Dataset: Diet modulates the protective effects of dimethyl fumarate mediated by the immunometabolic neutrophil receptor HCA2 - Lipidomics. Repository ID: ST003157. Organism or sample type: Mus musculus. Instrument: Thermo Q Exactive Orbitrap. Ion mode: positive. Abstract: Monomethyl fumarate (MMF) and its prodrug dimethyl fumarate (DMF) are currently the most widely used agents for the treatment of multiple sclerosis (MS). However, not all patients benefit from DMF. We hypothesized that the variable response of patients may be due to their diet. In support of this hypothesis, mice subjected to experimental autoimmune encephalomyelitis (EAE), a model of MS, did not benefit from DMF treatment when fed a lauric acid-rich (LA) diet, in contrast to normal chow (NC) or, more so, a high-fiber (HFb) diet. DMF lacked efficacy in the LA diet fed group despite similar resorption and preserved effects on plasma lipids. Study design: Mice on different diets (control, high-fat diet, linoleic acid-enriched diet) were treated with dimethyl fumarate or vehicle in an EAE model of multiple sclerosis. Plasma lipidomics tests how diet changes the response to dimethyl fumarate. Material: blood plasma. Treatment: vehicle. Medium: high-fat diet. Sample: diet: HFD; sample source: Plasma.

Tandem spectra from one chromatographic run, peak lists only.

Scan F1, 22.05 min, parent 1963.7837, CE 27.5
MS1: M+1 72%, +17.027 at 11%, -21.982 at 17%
135.117,7 | 147.117,6 | 195.881,4 | 203.095,4 | 231.548,4 | 259.254,5 | 273.261,5 | 304.052,5 | 305.246,43 | 369.353,21 | 370.357,18 | 383.366,9 | 409.943,6 | 620.491,7 | 673.591,100 | 674.593,27 | 680.641,9 | 687.605,50 | 688.609,11.

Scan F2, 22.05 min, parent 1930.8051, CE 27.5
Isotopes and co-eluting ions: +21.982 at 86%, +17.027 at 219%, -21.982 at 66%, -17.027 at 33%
133.199,6 | 135.117,5 | 137.452,4 | 144.785,5 | 211.978,5 | 279.230,15 | 312.290,34 | 369.352,36 | 370.357,14 | 647.579,27 | 680.635,100 | 681.644,20 | 771.261,9 | 1044.363,10 | 1598.162,11.

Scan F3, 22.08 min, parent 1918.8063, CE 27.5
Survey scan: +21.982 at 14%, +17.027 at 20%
135.117,7 | 147.117,12 | 149.132,4 | 161.133,11 | 175.149,5 | 203.180,4 | 215.181,4 | 243.212,5 | 287.275,5 | 369.353,100 | 370.356,15.

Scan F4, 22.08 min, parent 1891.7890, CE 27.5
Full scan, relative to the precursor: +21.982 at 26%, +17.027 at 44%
135.117,7 | 147.117,11 | 161.133,13 | 175.149,7 | 189.164,4 | 243.212,6 | 369.353,100 | 370.356,16.

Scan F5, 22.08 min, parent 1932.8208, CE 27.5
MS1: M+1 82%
135.117,9 | 147.117,12 | 149.133,5 | 161.133,13 | 175.148,7 | 189.165,5 | 203.180,5 | 215.180,7 | 243.212,8 | 257.227,5 | 369.353,100 | 370.356,16 | 383.368,14 | 680.639,4 | 681.644,4.

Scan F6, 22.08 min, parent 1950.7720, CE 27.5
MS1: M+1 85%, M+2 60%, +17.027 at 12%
135.117,6 | 147.117,7 | 161.133,6 | 175.148,4 | 259.242,5 | 305.246,43 | 306.248,9 | 369.352,62 | 370.358,17 | 371.365,11 | 647.575,4 | 671.579,8 | 673.592,100 | 674.596,47 | 675.605,25 | 680.433,4 | 687.600,5 | 701.624,7 | 1100.490,4 | 1269.908,5 | 1679.951,5.

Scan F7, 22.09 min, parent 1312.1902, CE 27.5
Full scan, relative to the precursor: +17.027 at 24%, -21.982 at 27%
91.948,15 | 91.954,51 | 135.117,12 | 147.117,11 | 164.881,10 | 175.054,11 | 201.019,11 | 305.247,61 | 369.354,31 | 370.355,19 | 383.364,14 | 627.393,10 | 673.592,100 | 687.612,46 | 869.928,13 | 928.522,12.

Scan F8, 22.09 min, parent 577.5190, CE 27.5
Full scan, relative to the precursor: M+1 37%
55.055,17 | 57.070,86 | 67.055,30 | 69.067,6 | 69.070,48 | 71.086,74 | 75.026,10 | 81.070,77 | 83.086,72 | 85.065,10 | 85.102,46 | 91.950,34 | 93.037,38 | 93.070,12 | 95.086,100 | 97.101,56 | 109.102,68 | 111.117,25 | 121.102,21 | 123.117,32 | 135.117,22 | 137.133,13 | 149.134,12 | 165.165,8 | 239.238,12 | 247.242,17 | 265.253,26 | 577.511,70.

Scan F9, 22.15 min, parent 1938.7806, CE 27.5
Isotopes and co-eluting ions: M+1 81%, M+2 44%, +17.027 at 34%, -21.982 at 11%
194.846,18 | 207.378,18 | 259.247,18 | 284.510,19 | 305.243,31 | 369.353,53 | 661.590,26 | 673.591,100 | 674.604,28 | 821.237,26 | 1173.419,33.

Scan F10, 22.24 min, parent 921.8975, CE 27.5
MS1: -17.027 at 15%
71.086,100 | 72.089,32 | 85.102,60 | 91.948,53 | 91.953,73 | 95.086,34 | 131.992,26 | 696.042,33.

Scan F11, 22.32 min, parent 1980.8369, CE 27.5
307.261,45 | 369.353,20 | 370.356,7 | 673.593,4 | 675.607,100 | 676.612,21 | 716.634,9.

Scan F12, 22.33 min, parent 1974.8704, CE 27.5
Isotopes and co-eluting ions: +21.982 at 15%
147.117,11 | 161.132,11 | 175.148,6 | 233.227,5 | 243.211,7 | 369.352,100 | 369.398,6 | 370.355,18 | 1614.874,4.

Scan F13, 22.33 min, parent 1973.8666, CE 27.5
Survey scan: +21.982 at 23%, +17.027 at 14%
147.117,14 | 149.132,5 | 161.133,10 | 175.148,7 | 181.306,4 | 243.210,5 | 257.252,5 | 356.383,5 | 369.352,100 | 370.356,15 | 432.500,5 | 487.461,6 | 929.594,7 | 971.413,6 | 1045.854,7.

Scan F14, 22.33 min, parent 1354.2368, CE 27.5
128.578,25 | 141.461,25 | 315.537,28 | 333.276,55 | 701.617,100 | 865.571,30.

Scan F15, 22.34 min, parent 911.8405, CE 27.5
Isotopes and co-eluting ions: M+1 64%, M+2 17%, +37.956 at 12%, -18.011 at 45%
71.086,11 | 91.948,46 | 91.955,29 | 191.177,8 | 191.868,8 | 227.092,7 | 277.059,8 | 560.219,8 | 911.842,100.

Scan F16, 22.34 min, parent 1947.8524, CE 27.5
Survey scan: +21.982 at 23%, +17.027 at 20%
135.117,9 | 147.116,11 | 149.132,5 | 149.312,5 | 161.133,9 | 170.621,5 | 175.148,7 | 189.165,7 | 231.672,6 | 369.352,100 | 370.356,9 | 502.158,8 | 658.093,8 | 816.359,9 | 1065.872,8.

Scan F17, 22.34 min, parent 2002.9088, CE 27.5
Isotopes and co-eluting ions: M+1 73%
144.295,6 | 147.116,7 | 157.131,6 | 160.490,6 | 161.132,16 | 162.273,7 | 203.043,7 | 232.652,8 | 243.133,8 | 243.212,9 | 287.273,11 | 327.230,15 | 369.352,100 | 370.355,22 | 476.677,10 | 599.072,11 | 695.582,29 | 696.581,27 | 1483.454,15.

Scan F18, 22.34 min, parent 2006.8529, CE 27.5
172.721,18 | 205.260,16 | 212.724,17 | 237.218,17 | 273.158,18 | 309.210,24 | 333.278,33 | 351.612,24 | 675.606,25 | 701.623,100 | 702.625,36 | 2000.970,30.

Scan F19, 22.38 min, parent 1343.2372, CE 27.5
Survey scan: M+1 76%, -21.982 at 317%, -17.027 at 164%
95.086,15 | 148.121,14 | 224.071,14 | 224.997,14 | 339.795,16 | 369.352,100 | 1037.588,19 | 1272.224,22.

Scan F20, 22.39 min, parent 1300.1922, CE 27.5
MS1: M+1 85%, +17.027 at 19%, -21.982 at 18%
91.950,100 | 154.189,19 | 354.326,16 | 371.313,18 | 449.524,18 | 625.001,18 | 788.932,20 | 869.403,20.

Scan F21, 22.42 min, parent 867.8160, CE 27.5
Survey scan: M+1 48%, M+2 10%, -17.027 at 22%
61.022,12 | 69.037,12 | 75.064,12 | 91.951,48 | 107.966,13 | 126.998,12 | 144.025,13 | 183.154,15 | 193.967,14 | 605.505,15 | 867.818,100.

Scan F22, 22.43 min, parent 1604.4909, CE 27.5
247.307,23 | 406.829,21 | 951.878,94 | 952.877,100.

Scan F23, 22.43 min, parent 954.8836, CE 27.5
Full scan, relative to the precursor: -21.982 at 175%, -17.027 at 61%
91.950,45 | 95.086,15 | 226.952,18 | 310.776,14 | 316.015,16 | 369.724,14 | 382.115,13 | 688.805,14 | 729.781,15 | 954.894,100.

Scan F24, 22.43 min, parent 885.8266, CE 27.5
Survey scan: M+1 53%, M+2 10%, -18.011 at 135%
63.988,22 | 71.012,22 | 91.953,69 | 123.932,29 | 126.012,26 | 164.057,30 | 233.770,34 | 287.313,29 | 483.389,34 | 885.831,100.

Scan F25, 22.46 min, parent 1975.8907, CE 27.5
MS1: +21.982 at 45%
137.625,19 | 144.267,20 | 148.664,19 | 237.273,28 | 246.725,24 | 341.024,32 | 351.052,29 | 369.354,100 | 370.359,27 | 434.851,32 | 446.848,38 | 734.727,31.

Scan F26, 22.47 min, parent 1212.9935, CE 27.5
91.949,87 | 91.955,67 | 109.101,31 | 123.117,30 | 135.117,40 | 147.117,46 | 161.134,34 | 184.164,33 | 197.081,100 | 270.331,26 | 343.840,35 | 369.352,52 | 625.045,31 | 683.922,42 | 703.813,35 | 1017.464,40.

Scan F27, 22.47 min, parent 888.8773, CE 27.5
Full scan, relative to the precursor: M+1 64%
69.070,52 | 69.080,37 | 71.086,79 | 83.085,80 | 91.948,100 | 91.954,82 | 95.086,42 | 97.102,88 | 99.018,34 | 111.117,58 | 591.611,68.

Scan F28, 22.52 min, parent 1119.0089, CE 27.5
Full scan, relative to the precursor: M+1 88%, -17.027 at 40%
91.953,89 | 95.086,100 | 194.078,80 | 468.126,73 | 568.543,90.

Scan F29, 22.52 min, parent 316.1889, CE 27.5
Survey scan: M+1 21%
88.077,4 | 91.949,14 | 260.128,4 | 316.189,100.

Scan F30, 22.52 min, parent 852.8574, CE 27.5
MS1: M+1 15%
71.086,25 | 78.097,24 | 91.953,100 | 92.933,25 | 129.832,27 | 226.953,93 | 231.113,34 | 240.968,64 | 376.944,39 | 379.945,36 | 579.533,34 | 837.556,38.
